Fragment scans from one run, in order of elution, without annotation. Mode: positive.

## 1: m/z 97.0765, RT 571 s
**15-100%** 97.076
**0-15%** 86.469

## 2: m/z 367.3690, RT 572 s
**15-100%** 95.086	114.126	122.934	145.046	184.889	185.208	199.211	199.968	242.009	300.190	307.363	329.217	332.297	337.296	348.224	351.802	365.381	367.372

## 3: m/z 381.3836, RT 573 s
**15-100%** 87.054	97.097	125.091	132.990	216.916	226.962	289.224	314.131	316.054	320.331	321.307	332.297	336.365	338.343	348.294	363.336	379.381	381.387

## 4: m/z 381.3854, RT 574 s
**15-100%** 90.976	114.135	156.141	169.195	184.894	217.144	224.075	224.098	226.956	232.810	243.938	255.243	280.081	337.332	338.345	349.293	379.368	381.389

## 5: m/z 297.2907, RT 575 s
**15-100%** 85.103	97.105	133.087	153.063	160.967	213.126	252.882	270.224	297.292
**0-15%** 136.060	148.086	158.961	168.010	171.153	184.883	219.211	295.121	295.285

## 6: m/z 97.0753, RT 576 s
**15-100%** 97.075
**0-15%** 82.538	87.869

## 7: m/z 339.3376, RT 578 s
**15-100%** 113.096	128.104	135.004	151.150	182.200	183.836	191.178	227.201	248.081	251.222	267.163	269.228	295.271	307.109	322.270	337.112	339.340
**0-15%** 111.115

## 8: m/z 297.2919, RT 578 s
**15-100%** 111.124	123.120	159.972	163.111	169.042	184.138	184.891	248.247	254.278	256.276	283.180	295.168	297.294
**0-15%** 76.066	90.982	227.951	249.178	251.045

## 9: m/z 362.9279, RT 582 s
**15-100%** 90.977	117.100	158.964	181.067	199.188	208.203	225.105	226.951	227.948	242.145	256.901	282.144	293.092	295.025	301.138	318.249	361.147	361.222

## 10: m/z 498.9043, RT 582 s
**15-100%** 158.965	199.121	206.185	224.069	226.951	242.931	292.925	325.329	358.136	362.927	370.174	370.859	373.144	376.204	388.320	430.912	432.087	497.383

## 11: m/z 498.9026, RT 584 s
**15-100%** 90.975	121.881	158.968	160.973	176.144	226.953	270.273	286.102	296.119	345.247	362.935	364.219	376.300	429.302	455.362	456.365	496.408	497.389

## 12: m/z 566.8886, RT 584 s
**15-100%** 92.013	125.131	133.087	141.101	158.962	161.023	218.923	219.176	226.955	238.121	243.946	275.171	286.906	296.899	335.203	362.932	430.907	565.317

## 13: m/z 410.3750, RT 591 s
**15-100%** 107.965	182.155	221.090	226.953	321.319	338.333	339.347	350.348	376.322	377.335	393.349	394.361	401.197	410.376
**0-15%** 169.176	271.094	348.328	386.402

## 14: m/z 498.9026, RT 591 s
**15-100%** 90.975	158.966	216.927	226.952	234.926	238.228	265.240	294.950	310.911	320.869	362.419	362.942	430.916	454.344	456.160	486.263	496.441	497.369

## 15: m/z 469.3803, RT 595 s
**15-100%** 469.382
**0-15%** 110.061	155.049	159.028	182.160	190.126	200.950	214.262	226.956	275.178	287.178	311.167	339.358	343.210	399.335	414.256	449.378	467.378

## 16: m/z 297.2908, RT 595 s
**15-100%** 90.975	158.965	297.294
**0-15%** 82.074	83.084	95.084	101.069	111.120	184.891	210.097	225.141	227.960	236.085	238.096	251.209	254.277	265.081	280.081

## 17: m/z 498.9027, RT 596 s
**15-100%** 90.977	158.964	226.955	227.954	362.930
**0-15%** 137.003	158.987	162.132	177.116	214.128	216.927	253.768	294.939	430.912	431.917	453.870	482.181	496.381

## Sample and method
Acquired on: maXis
Run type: blank
Method: C18 reversed-phase, positive mode, maXis
Title: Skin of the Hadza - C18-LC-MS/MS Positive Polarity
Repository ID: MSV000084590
